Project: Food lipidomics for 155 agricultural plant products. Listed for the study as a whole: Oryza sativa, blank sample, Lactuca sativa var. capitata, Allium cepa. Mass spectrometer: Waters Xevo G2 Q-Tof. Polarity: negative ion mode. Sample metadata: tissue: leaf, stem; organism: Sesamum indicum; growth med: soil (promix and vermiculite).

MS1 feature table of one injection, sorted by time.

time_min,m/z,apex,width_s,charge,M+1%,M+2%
10.09,144.881,4.4e2,1,-,-,-
10.09,669.451,2.5e2,2,-,-,-
10.09,671.465,2.1e2,3,-,-,-
10.10,322.717,4.4e2,5,-,-,-
10.10,324.715,1.3e2,2,-,-,-
10.11,695.471,3.0e2,4,-,-,-
10.11,136.055,1.5e2,1,-,-,-
10.11,109.038,3.6e2,2,-,-,-
10.12,121.035,1.3e2,3,-,-,-
10.12,102.932,2.4e2,2,-,-,-
10.12,320.722,2.5e2,2,-,-,-
10.13,485.285,1.5e2,3,-,-,-
10.13,939.535,1.1e2,3,-,-,-
10.13,191.016,2.3e2,1,-,-,-
10.14,195.811,3.4e2,3,-,-,-
10.14,137.031,1.4e2,2,-,-,-
10.15,144.884,3.5e2,5,-,-,-
10.15,107.024,1.5e2,2,-,-,-
10.16,320.712,3.1e2,2,-,-,-
10.16,106.038,1.3e2,2,-,-,-
10.17,199.805,1.9e2,5,-,-,-
10.18,159.974,2.9e2,2,-,-,-
10.18,187.936,1.7e2,4,-,-,-
10.19,101.936,2.7e2,3,-,-,-
10.19,148.051,1.2e2,3,-,-,-
10.19,182.842,3.6e2,2,-,-,-
10.19,123.057,1.9e2,5,-,-,-
10.20,109.041,4.9e2,5,-,-,-
10.20,121.043,1.4e2,4,-,-,-
10.20,146.966,4.3e2,4,-,-,-
10.20,672.481,1.2e2,1,-,-,-
10.21,106.041,2.9e2,2,-,-,-
10.21,282.916,1.4e2,2,-,-,-
10.22,157.932,3.0e2,1,-,-,-
10.22,671.464,4.2e2,5,-,-,-
10.22,939.528,2.4e2,2,-,-,-
10.22,134.892,1.2e2,3,-,-,-
10.22,938.538,2.8e2,2,-,-,-
10.23,162.893,1.2e2,2,-,-,-
10.23,119.949,1.1e2,3,-,-,-
10.24,937.548,2.8e2,2,-,-,-
10.24,159.972,1.4e2,3,-,-,-
10.25,199.806,2.1e2,4,-,-,-
10.25,299.204,5.5e2,3,-,-,-
10.25,144.882,3.8e2,7,-,-,-
10.25,255.821,2.1e2,3,-,-,-
10.25,694.440,1.8e2,2,-,-,-
10.26,197.807,5.5e2,3,-,-,-
10.26,134.040,2.2e2,2,-,-,-
10.26,669.457,2.0e2,2,-,-,-
10.27,136.051,2.7e2,1,-,-,-
10.27,693.455,2.1e2,2,-,-,-
10.27,197.810,5.0e2,3,-,-,-
10.27,697.481,3.0e2,2,-,-,-
10.28,137.036,1.8e2,2,-,-,-
10.28,344.189,1.4e2,3,-,-,-
10.28,162.839,1.2e2,2,-,-,-
10.29,112.997,2.0e2,4,-,-,-
10.29,101.933,1.2e2,4,-,-,-
10.29,123.055,2.4e2,2,-,-,-
10.29,137.013,1.7e2,2,-,-,-
10.29,255.827,1.2e2,2,-,-,-
10.29,134.893,1.6e2,2,-,-,-
10.30,195.811,3.9e2,3,-,-,-
10.30,288.755,1.3e2,2,-,-,-
10.30,671.468,4.2e2,2,-,-,-
10.30,221.845,2.5e2,4,-,-,-
10.31,115.922,2.4e2,2,-,-,-
10.31,939.545,1.4e2,2,-,-,-
10.31,324.714,3.8e2,2,-,-,-
10.31,937.545,2.5e2,1,-,-,-
10.32,669.455,3.1e2,2,-,-,-
10.33,142.881,4.4e2,4,-,-,-
10.33,199.805,1.8e2,2,-,-,-
10.33,159.974,1.1e2,3,-,-,-
10.33,299.199,5.0e2,4,-,-,-
10.33,106.044,2.2e2,3,-,-,-
10.33,148.052,2.1e2,3,-,-,-
10.34,695.465,2.8e2,2,-,-,-
10.34,121.041,1.1e2,3,-,-,-
10.34,322.713,2.3e2,2,-,-,-
10.34,134.034,2.1e2,1,-,-,-
10.34,221.841,2.2e2,2,-,-,-
10.35,255.823,1.8e2,3,-,-,-
10.35,243.954,1.4e2,2,-,-,-
10.35,146.877,1.4e2,2,-,-,-
10.36,146.964,3.7e2,3,-,-,-
10.36,127.049,1.3e2,3,-,-,-
10.36,219.844,4.2e2,3,-,-,-
10.36,937.530,3.4e2,2,-,-,-
10.37,137.011,2.2e2,2,-,-,-
10.37,187.941,1.7e2,1,-,-,-
10.37,137.034,1.6e2,1,-,-,-
10.37,695.457,4.4e2,1,-,-,-
10.37,937.545,2.9e2,3,-,-,-
10.37,146.883,1.1e2,3,-,-,-
10.38,144.880,5.1e2,2,-,-,-
10.38,951.525,4.3e2,2,-,-,-
10.38,320.716,2.2e2,4,-,-,-
10.38,672.469,1.5e2,2,-,-,-
10.39,938.540,5.4e2,4,-,-,-
10.40,221.842,2.8e2,5,-,-,-
10.40,261.895,1.5e2,4,-,-,-
10.40,324.714,3.1e2,2,-,-,-
10.40,319.233,2.9e2,2,-,-,-
10.41,123.054,2.0e2,2,-,-,-
10.41,200.857,1.3e2,2,-,-,-
10.41,494.108,1.1e2,3,-,-,-
10.41,318.717,1.6e2,3,-,-,-
10.41,144.876,1.2e2,2,-,-,-
10.42,344.189,1.8e2,2,-,-,-
10.42,139.012,1.3e2,2,-,-,-
10.43,109.040,6.2e2,1,-,-,-
10.43,195.810,3.1e2,5,-,-,-
10.43,197.809,4.0e2,7,-,-,-
10.43,136.053,1.3e2,2,-,-,-
10.44,142.887,2.9e2,3,-,-,-
10.44,669.439,2.7e2,5,-,-,-
10.44,123.056,2.7e2,2,-,-,-
10.44,699.489,1.2e2,2,-,-,-
10.45,219.850,3.4e2,2,-,-,-
10.45,146.965,2.8e2,4,-,-,-
10.45,255.824,2.4e2,2,-,-,-
10.45,130.041,1.3e2,2,-,-,-
10.46,320.720,3.2e2,3,-,-,-
10.46,322.718,2.5e2,3,-,-,-
10.46,136.050,2.2e2,1,-,-,-
10.46,107.023,1.6e2,3,-,-,-
10.46,257.819,2.9e2,2,-,-,-
10.46,300.203,2.8e2,3,-,-,-
10.47,180.839,6.6e2,2,-,-,-
10.47,187.939,3.2e2,1,-,-,-
10.47,137.037,1.8e2,3,-,-,-
10.48,430.626,1.2e2,2,-,-,-
10.49,102.935,2.1e2,1,-,-,-
10.49,142.885,4.2e2,1,-,-,-
10.49,125.036,2.0e2,2,-,-,-
10.50,148.052,3.0e2,2,-,-,-
10.50,182.840,1.9e2,3,-,-,-
10.51,320.717,2.6e2,4,-,-,-
10.51,138.021,2.1e2,2,-,-,-
10.51,243.959,1.2e2,4,-,-,-
10.51,672.469,1.9e2,2,-,-,-
10.52,146.963,4.1e2,1,-,-,-
10.52,938.531,3.1e2,2,-,-,-
10.52,144.925,1.1e2,2,-,-,-
10.52,319.228,1.9e2,2,-,-,-
10.52,1442.096,1.5e2,3,-,-,-
10.53,255.822,1.9e2,3,-,-,-
10.53,952.524,4.0e2,1,-,-,-
10.53,696.453,1.7e2,2,-,-,-
10.53,261.897,1.6e2,6,-,-,-
10.53,106.039,1.5e2,3,-,-,-
10.53,485.275,1.2e2,3,-,-,-
10.54,221.846,3.7e2,1,-,-,-
10.54,127.056,1.4e2,2,-,-,-
10.56,112.986,1.3e2,2,-,-,-
10.56,107.024,1.2e2,2,-,-,-
10.57,144.882,3.8e2,3,-,-,-
10.57,697.483,3.2e2,2,-,-,-
10.57,257.822,2.6e2,2,-,-,-
10.57,695.480,2.7e2,2,-,-,-
10.58,693.447,2.2e2,2,-,-,-
10.58,399.937,1.7e2,1,-,-,-
10.58,191.022,1.5e2,2,-,-,-
10.58,669.451,3.8e2,2,-,-,-
10.59,937.529,3.3e2,4,-,-,-
10.60,671.467,3.3e2,2,-,-,-
10.60,159.981,1.3e2,1,-,-,-
10.60,221.839,2.4e2,2,-,-,-
10.60,324.711,2.1e2,1,-,-,-
10.61,138.020,1.9e2,2,-,-,-
10.61,177.908,1.2e2,3,-,-,-
10.62,320.719,4.3e2,2,-,-,-
10.62,243.902,3.0e2,3,-,-,-
10.62,201.956,1.3e2,3,-,-,-
10.62,106.045,1.4e2,1,-,-,-
10.62,137.038,1.2e2,2,-,-,-
10.63,197.809,3.9e2,9,-,-,-
10.63,182.837,2.1e2,4,-,-,-
10.63,125.038,1.5e2,2,-,-,-
10.63,120.058,1.4e2,3,-,-,-
10.63,693.464,2.8e2,2,-,-,-
10.63,191.018,2.4e2,3,-,-,-
10.63,157.933,1.5e2,2,-,-,-
10.64,937.543,4.3e2,1,-,-,-
10.64,127.052,1.5e2,3,-,-,-
10.64,938.528,2.0e2,1,-,-,-
10.64,101.936,1.5e2,3,-,-,-
10.65,187.943,3.2e2,2,-,-,-
10.65,219.841,2.2e2,2,-,-,-
10.66,160.891,1.5e2,2,-,-,-
10.66,693.445,1.5e2,2,-,-,-
10.66,231.931,1.1e2,2,-,-,-
10.66,197.808,3.9e2,2,-,-,-
10.66,138.018,2.0e2,2,-,-,-
10.66,144.885,2.3e2,1,-,-,-
10.66,157.048,1.6e2,2,-,-,-
10.66,119.948,1.3e2,4,-,-,-
10.67,669.445,1.7e2,4,-,-,-
10.68,938.547,3.8e2,1,-,-,-
10.68,137.014,1.9e2,2,-,-,-
10.68,115.922,1.7e2,2,-,-,-
10.68,282.915,1.2e2,2,-,-,-
10.68,142.884,2.4e2,7,-,-,-
10.69,144.882,3.2e2,2,-,-,-
10.69,199.803,1.8e2,1,-,-,-
10.69,939.524,5.0e2,2,-,-,-
10.70,219.849,3.6e2,3,-,-,-
10.70,139.007,3.3e2,2,-,-,-
10.70,695.456,2.3e2,2,-,-,-
10.70,148.053,1.7e2,2,-,-,-
10.71,159.981,2.5e2,2,-,-,-
10.71,197.813,2.1e2,2,-,-,-
10.71,951.514,3.9e2,2,-,-,-
10.71,134.034,1.6e2,2,-,-,-
10.72,146.966,3.2e2,2,-,-,-
10.72,320.716,2.9e2,4,-,-,-
10.73,112.999,2.9e2,2,-,-,-
10.73,938.534,2.9e2,4,-,-,-
10.73,123.058,3.9e2,2,-,-,-
10.73,101.939,1.6e2,2,-,-,-
10.73,695.480,3.1e2,2,-,-,-
10.74,106.040,2.0e2,2,-,-,-
10.74,148.049,1.5e2,2,-,-,-
10.75,669.454,3.5e2,3,-,-,-
10.75,951.528,2.4e2,4,-,-,-
10.75,199.809,2.3e2,3,-,-,-
10.75,139.010,1.5e2,4,-,-,-
10.75,197.808,4.1e2,2,-,-,-
10.75,820.530,2.7e2,1,-,-,-
10.75,102.933,1.2e2,2,-,-,-
10.76,322.711,4.7e2,2,-,-,-
10.76,159.977,2.0e2,4,-,-,-
10.76,137.037,1.4e2,3,-,-,-
10.76,146.969,4.8e2,4,-,-,-
10.77,144.880,4.0e2,4,-,-,-
10.77,695.464,2.6e2,1,-,-,-
10.77,187.941,1.5e2,3,-,-,-
10.77,134.898,1.4e2,1,-,-,-
10.77,671.466,3.7e2,4,-,-,-
10.77,257.818,1.5e2,2,-,-,-
10.78,261.894,3.0e2,1,-,-,-
10.78,299.201,6.2e2,10,-,-,-
10.78,219.844,3.9e2,4,-,-,-
10.78,494.115,1.2e2,2,-,-,-
10.80,221.842,3.0e2,2,-,-,-
10.80,669.451,2.5e2,1,-,-,-
10.80,320.717,6.6e2,1,-,-,-
10.80,1108.953,1.6e2,2,-,-,-
10.80,144.882,3.3e2,3,-,-,-
10.80,243.901,2.0e2,2,-,-,-
10.80,159.980,1.4e2,2,-,-,-
10.80,432.634,1.4e2,3,-,-,-
10.81,322.717,6.3e2,2,-,-,-
10.82,299.203,5.4e2,2,-,-,-
10.82,102.936,2.0e2,2,-,-,-
10.83,199.806,1.6e2,2,-,-,-
10.83,695.472,5.8e2,2,-,-,-
10.84,669.461,3.5e2,2,-,-,-
10.84,107.025,2.0e2,3,-,-,-
10.84,139.004,1.9e2,2,-,-,-
10.85,320.719,4.5e2,6,-,-,-
10.85,142.880,4.4e2,2,-,-,-
10.85,138.019,1.9e2,1,-,-,-
10.85,226.896,1.7e2,1,-,-,-
10.85,324.720,2.6e2,1,-,-,-
10.85,136.051,1.6e2,4,-,-,-
10.86,195.811,3.0e2,2,-,-,-
10.87,109.046,3.1e2,1,-,-,-
10.87,101.935,2.4e2,1,-,-,-
10.87,106.044,2.9e2,1,-,-,-
10.87,288.752,1.8e2,3,-,-,-
10.88,144.883,4.4e2,1,-,-,-
10.88,197.810,3.9e2,2,-,-,-
10.88,693.461,3.8e2,1,-,-,-
10.89,322.716,5.0e2,3,-,-,-
10.89,255.823,2.0e2,2,-,-,-
10.90,142.881,4.4e2,1,-,-,-
10.90,195.816,2.7e2,2,-,-,-
10.90,671.465,2.2e2,2,-,-,-
10.90,148.052,2.5e2,2,-,-,-
10.90,695.465,2.4e2,2,-,-,-
10.90,937.532,5.2e2,2,-,-,-
10.90,221.843,2.8e2,4,-,-,-
10.90,124.056,1.5e2,2,-,-,-
10.90,324.711,1.4e2,2,-,-,-
10.90,159.982,1.3e2,3,-,-,-
10.91,159.973,1.9e2,2,-,-,-
10.91,161.893,1.7e2,2,-,-,-
10.91,134.035,1.2e2,5,-,-,-
10.91,121.042,1.3e2,1,-,-,-
10.92,135.020,1.2e2,2,-,-,-
10.92,938.530,4.7e2,3,-,-,-
10.92,951.510,3.5e2,2,-,-,-
10.92,318.721,1.9e2,2,-,-,-
10.92,106.042,1.6e2,1,-,-,-
10.92,146.880,2.0e2,2,-,-,-
10.93,134.039,2.2e2,2,-,-,-
10.93,137.033,2.1e2,2,-,-,-
10.94,952.509,2.6e2,2,-,-,-
10.94,136.051,1.8e2,1,-,-,-
10.94,159.974,1.8e2,2,-,-,-
10.95,319.230,1.6e2,2,-,-,-
10.96,671.468,3.7e2,1,-,-,-
10.96,146.966,3.7e2,2,-,-,-
10.96,322.717,3.5e2,2,-,-,-
10.97,695.463,2.1e2,2,-,-,-
10.97,324.716,2.0e2,3,-,-,-
10.97,670.457,1.1e2,2,-,-,-
10.97,286.754,3.4e2,2,-,-,-
10.97,123.055,2.6e2,3,-,-,-
10.98,142.884,3.5e2,4,-,-,-
10.98,432.626,1.5e2,3,-,-,-
10.99,148.054,1.8e2,2,-,-,-
10.99,107.025,1.7e2,4,-,-,-
10.99,182.837,1.4e2,4,-,-,-
10.99,110.038,1.4e2,2,-,-,-
10.99,121.042,1.2e2,3,-,-,-
10.99,243.898,2.4e2,3,-,-,-
11.00,146.970,4.3e2,2,-,-,-
11.00,137.034,4.4e2,2,-,-,-
11.00,485.283,1.6e2,2,-,-,-
11.01,430.630,1.8e2,4,-,-,-
11.01,106.040,1.6e2,1,-,-,-
11.01,174.861,1.4e2,3,-,-,-
11.02,219.846,2.9e2,2,-,-,-
11.02,159.975,2.2e2,1,-,-,-
11.02,197.807,3.2e2,3,-,-,-
11.02,127.051,1.8e2,3,-,-,-
11.04,146.881,1.3e2,1,-,-,-
11.04,951.514,1.9e2,2,-,-,-
11.04,430.633,1.3e2,3,-,-,-
11.04,101.932,1.2e2,2,-,-,-
11.05,142.882,5.4e2,1,-,-,-
11.05,123.055,3.0e2,1,-,-,-
11.05,231.931,2.0e2,1,-,-,-
11.05,109.041,7.1e2,6,-,-,-
11.05,134.897,1.2e2,2,-,-,-
11.05,320.718,3.9e2,1,-,-,-
11.05,219.843,3.3e2,3,-,-,-
11.06,136.057,1.1e2,2,-,-,-
11.07,672.467,2.3e2,1,-,-,-
11.07,113.001,2.1e2,1,-,-,-
11.07,322.720,4.0e2,5,-,-,-
11.07,106.045,1.5e2,3,-,-,-
11.07,299.199,5.6e2,2,-,-,-
11.08,136.054,4.8e2,1,-,-,-
11.08,159.975,2.4e2,3,-,-,-
11.08,122.038,1.5e2,2,-,-,-
11.08,693.451,1.6e2,3,-,-,-
11.09,671.458,2.0e2,1,-,-,-
11.09,134.037,1.6e2,4,-,-,-
11.11,156.891,1.7e2,2,-,-,-
11.11,299.204,6.7e2,4,1,32,-
11.12,195.812,5.3e2,3,-,-,-
11.12,695.465,2.8e2,2,-,-,-
11.12,121.029,1.2e2,3,-,-,-
11.12,197.807,2.9e2,3,-,-,-
11.12,938.526,1.4e2,2,-,-,-
11.13,951.515,1.2e2,1,-,-,-
11.13,179.855,1.1e2,2,-,-,-
11.13,134.038,2.6e2,2,-,-,-
11.13,669.442,1.7e2,2,-,-,-
11.14,221.846,3.6e2,2,-,-,-
11.14,106.039,3.0e2,2,-,-,-
11.14,697.479,1.8e2,1,-,-,-
11.15,322.712,4.0e2,2,-,-,-
11.15,146.964,3.7e2,4,-,-,-
11.15,492.114,1.2e2,5,-,-,-
11.16,119.948,1.2e2,3,-,-,-
11.16,102.937,1.6e2,2,-,-,-
11.16,146.967,4.6e2,2,-,-,-
11.16,199.812,2.4e2,3,-,-,-
11.17,146.880,1.5e2,3,-,-,-
11.18,197.808,1.6e2,2,-,-,-
11.19,144.882,2.7e2,6,-,-,-
11.19,199.804,1.7e2,2,-,-,-
11.19,322.710,4.6e2,1,-,-,-
11.19,195.812,2.8e2,2,-,-,-
11.20,101.936,2.8e2,1,-,-,-
11.20,134.035,1.4e2,2,-,-,-
11.20,693.458,1.3e2,3,-,-,-
11.20,146.967,3.0e2,5,-,-,-
11.21,180.839,6.6e2,6,-,-,-
11.21,245.949,2.8e2,2,-,-,-
11.21,137.034,2.4e2,2,-,-,-
11.22,669.451,2.9e2,1,-,-,-
11.22,201.952,1.6e2,1,-,-,-
11.22,671.466,3.4e2,3,1,64,-
11.22,159.977,2.5e2,1,-,-,-
11.23,671.474,2.8e2,2,-,-,-
11.23,162.892,1.5e2,2,-,-,-
11.23,142.883,2.7e2,4,-,-,-
11.23,937.530,2.4e2,2,-,-,-
11.23,199.807,2.0e2,2,-,-,-
11.23,695.462,2.4e2,2,-,-,-
11.24,134.034,2.1e2,1,-,-,-
11.24,344.192,2.6e2,1,-,-,-
11.24,106.040,1.9e2,4,-,-,-
